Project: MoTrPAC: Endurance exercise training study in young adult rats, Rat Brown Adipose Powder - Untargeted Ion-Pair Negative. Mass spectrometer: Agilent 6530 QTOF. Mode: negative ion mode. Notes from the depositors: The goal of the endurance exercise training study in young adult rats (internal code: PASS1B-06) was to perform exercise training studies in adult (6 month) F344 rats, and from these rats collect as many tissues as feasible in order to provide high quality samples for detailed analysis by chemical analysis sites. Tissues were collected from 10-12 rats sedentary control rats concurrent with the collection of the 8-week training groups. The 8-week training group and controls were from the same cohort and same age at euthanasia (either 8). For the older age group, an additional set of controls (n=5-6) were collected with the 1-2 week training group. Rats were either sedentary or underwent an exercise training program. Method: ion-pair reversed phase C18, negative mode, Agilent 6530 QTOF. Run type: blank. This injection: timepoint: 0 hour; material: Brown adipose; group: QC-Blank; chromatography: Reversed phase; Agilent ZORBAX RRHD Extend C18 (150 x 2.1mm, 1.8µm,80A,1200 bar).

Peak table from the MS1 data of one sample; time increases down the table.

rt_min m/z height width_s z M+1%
5.29 510.939 1.7e3 5 - -
5.29 692.917 1.3e3 25 - -
5.31 567.884 1.8e3 34 - -
5.31 509.923 1.5e3 24 - -
5.31 565.889 1.5e3 23 - -
5.31 217.854 1.4e3 32 - -
5.31 786.909 1.2e3 13 - -
5.33 574.953 2.2e3 11 - -
5.33 522.971 1.6e3 66 - -
5.33 657.945 1.3e3 43 - -
5.34 580.986 2.7e3 42 - -
5.34 536.917 1.7e3 65 - -
5.34 744.926 1.5e3 56 - -
5.36 510.933 1.6e3 7 - -
5.36 568.920 1.3e3 9 - -
5.36 629.926 1.3e3 9 - -
5.38 455.994 2.5e3 104 - -
5.38 413.984 2.2e3 35 - -
5.38 449.915 2.0e3 57 - -
5.38 394.963 1.7e3 14 - -
5.38 507.923 1.7e3 24 - -
5.38 436.953 1.7e3 66 - -
5.38 614.920 1.3e3 11 - -
5.38 698.934 1.2e3 17 - -
5.38 731.889 1.2e3 12 - -
5.38 668.936 1.2e3 22 - -
5.39 553.938 1.4e3 15 - -
5.39 649.891 1.2e3 25 - -
5.41 534.924 2.4e3 32 - -
5.41 176.988 1.5e3 52 - -
5.41 622.973 1.3e3 59 - -
5.41 445.817 1.2e3 25 - -
5.43 504.934 2.5e3 55 - -
5.43 586.934 1.9e3 32 - -
5.43 462.925 1.9e3 37 - -
5.43 489.905 1.7e3 29 - -
5.43 517.960 1.5e3 9 - -
5.43 628.921 1.4e3 19 - -
5.43 202.987 1.4e3 40 - -
5.43 442.970 1.3e3 25 - -
5.43 690.908 1.2e3 7 - -
5.44 533.952 2.0e3 35 - -
5.44 655.969 1.6e3 57 - -
5.44 525.895 1.5e3 28 - -
5.44 432.950 1.3e3 18 - -
5.44 667.856 1.3e3 23 - -
5.44 227.921 1.2e3 23 - -
5.46 540.972 1.8e3 22 - -
5.46 664.891 1.4e3 28 - -
5.46 527.921 1.3e3 17 - -
5.46 207.968 1.3e3 21 - -
5.46 693.923 1.3e3 15 - -
5.46 114.934 1.2e3 26 - -
5.48 615.955 1.6e3 67 - -
5.48 558.945 1.5e3 8 - -
5.48 510.937 1.4e3 16 - -
5.48 811.898 1.3e3 25 - -
5.48 662.920 1.2e3 23 - -
5.48 716.937 1.2e3 15 - -
5.49 363.922 1.7e3 54 - -
5.49 628.917 1.4e3 10 - -
5.49 629.922 1.4e3 10 - -
5.49 579.984 1.3e3 28 - -
5.49 307.931 1.3e3 30 - -
5.49 612.907 1.2e3 24 - -
5.51 343.995 2.9e3 11 - -
5.51 575.944 1.9e3 42 - -
5.51 409.964 1.8e3 7 - -
5.51 457.967 1.5e3 28 - -
5.51 483.891 1.4e3 20 - -
5.51 585.845 1.3e3 17 - -
5.51 396.875 1.2e3 9 - -
5.53 616.926 1.5e3 7 - -
5.53 450.921 1.3e3 29 - -
5.53 389.934 1.3e3 39 - -
5.54 534.930 1.5e3 5 - -
5.54 443.895 1.5e3 15 - -
5.54 433.936 1.2e3 18 - -
5.56 411.937 1.2e3 11 - -
5.58 189.957 2.7e3 74 - -
5.58 436.948 1.7e3 15 - -
5.58 478.122 1.6e3 4 - -
5.58 492.135 1.4e3 5 - -
5.58 628.925 1.3e3 19 - -
5.58 607.898 1.3e3 11 - -
5.58 614.915 1.3e3 6 - -
5.58 697.957 1.2e3 10 - -
5.59 232.975 3.2e3 15 - -
5.59 263.994 2.7e3 13 - -
5.59 433.177 2.3e3 6 - -
5.59 409.958 1.8e3 23 - -
5.59 445.920 1.5e3 24 - -
5.59 514.953 1.4e3 25 - -
5.59 665.859 1.2e3 10 - -
5.59 618.918 1.2e3 13 - -
5.61 485.033 3.2e3 5 - -
5.61 422.932 2.9e3 35 - -
5.61 200.859 1.6e3 10 - -
5.61 292.991 1.6e3 14 - -
5.61 571.907 1.3e3 18 - -
5.63 165.140 1.7e3 7 - -
5.63 258.864 1.6e3 8 - -
5.63 325.902 1.2e3 7 - -
5.64 705.883 1.3e3 9 - -
5.66 497.982 2.3e3 51 - -
5.68 573.967 2.4e3 113 - -
5.68 623.884 1.4e3 11 - -
5.68 366.923 1.3e3 18 - -
5.69 211.959 2.3e3 41 - -
5.69 667.868 1.2e3 8 - -
5.71 436.953 1.3e3 9 - -
5.71 136.892 1.2e3 20 - -
5.71 554.874 1.2e3 10 - -
5.73 629.874 1.2e3 6 - -
5.73 518.946 1.2e3 10 - -
5.74 527.880 1.2e3 9 - -
5.76 491.964 2.7e3 62 - -
5.76 373.991 1.8e3 89 - -
5.76 464.920 1.6e3 18 - -
5.76 493.940 1.4e3 26 - -
5.76 407.906 1.3e3 39 - -
5.76 651.922 1.2e3 5 - -
5.78 451.949 1.9e3 37 - -
5.79 258.990 1.2e3 9 - -
5.81 251.974 3.6e3 38 - -
5.83 415.979 2.4e3 46 - -
5.83 171.944 1.9e3 15 - -
5.83 292.991 1.5e3 7 - -
5.83 230.870 1.5e3 17 - -
5.83 553.880 1.2e3 9 - -
5.84 289.883 2.4e3 6 - -
5.84 235.979 1.4e3 8 - -
5.84 982.022 1.2e3 42 - -
5.86 440.048 3.5e3 6 - -
5.86 201.958 3.2e3 6 - -
5.86 128.950 2.4e3 5 - -
5.86 541.071 2.4e3 4 - -
5.86 209.963 2.2e3 20 - -
5.86 161.943 1.9e3 22 - -
5.86 426.032 1.7e3 5 - -
5.86 451.846 1.4e3 10 - -
5.86 544.079 1.4e3 8 1 45
5.86 382.916 1.3e3 11 - -
5.88 325.905 1.5e3 20 - -
5.88 207.968 1.3e3 10 - -
5.91 362.292 3.1e3 7 1 24
5.94 955.972 3.7e3 5 1 17
5.94 137.899 3.2e3 5 - -
5.94 147.900 1.9e3 5 - -
5.96 318.266 3.7e3 5 - -
5.96 321.232 3.2e3 3 - -
5.96 345.277 2.9e3 6 - -
5.96 121.929 2.6e3 6 - -
5.96 133.924 1.5e3 11 - -
5.96 940.003 1.5e3 5 - -
5.98 486.091 3.5e3 5 1 43
5.98 490.158 3.1e3 6 1 52
5.98 500.105 2.7e3 5 1 52
5.98 96.971 2.6e3 9 - -
5.98 61.990 2.4e3 9 - -
5.98 580.174 1.8e3 9 - -
5.98 101.934 1.7e3 11 - -
5.98 474.147 1.4e3 7 - -
5.98 120.932 1.2e3 5 - -
5.99 162.890 2.6e3 9 - -
5.99 160.890 1.7e3 17 - -
5.99 520.938 1.5e3 8 - -
5.99 163.890 1.4e3 7 - -
6.01 161.890 3.2e3 8 - -
6.01 326.980 2.4e3 6 - -
6.01 202.988 2.3e3 8 - -
6.01 366.997 1.6e3 9 - -
6.01 166.892 1.6e3 11 - -
6.01 466.967 1.5e3 6 - -
6.01 198.932 1.4e3 14 - -
6.01 142.021 1.2e3 12 - -
6.03 164.890 3.3e3 9 - -
6.03 490.986 2.8e3 7 - -
6.03 504.935 1.8e3 7 - -
6.03 566.972 1.4e3 9 - -
6.03 458.923 1.4e3 7 - -
6.03 354.942 1.4e3 11 - -
6.03 284.991 1.3e3 4 - -
6.03 368.918 1.3e3 20 - -
6.03 530.895 1.2e3 4 - -
6.03 572.989 1.2e3 7 - -
6.04 484.970 2.9e3 7 - -
6.04 352.949 2.2e3 23 - -
6.04 600.950 2.2e3 11 - -
6.04 624.944 1.8e3 10 - -
6.04 426.953 1.8e3 8 - -
6.04 402.970 1.7e3 9 - -
6.04 526.958 1.7e3 10 - -
6.04 254.964 1.4e3 9 - -
6.04 554.885 1.3e3 9 - -
6.04 612.902 1.3e3 6 - -
6.06 358.958 3.0e3 6 - -
6.06 310.201 3.0e3 8 - -
6.06 158.892 2.7e3 9 - -
6.06 276.943 2.3e3 7 - -
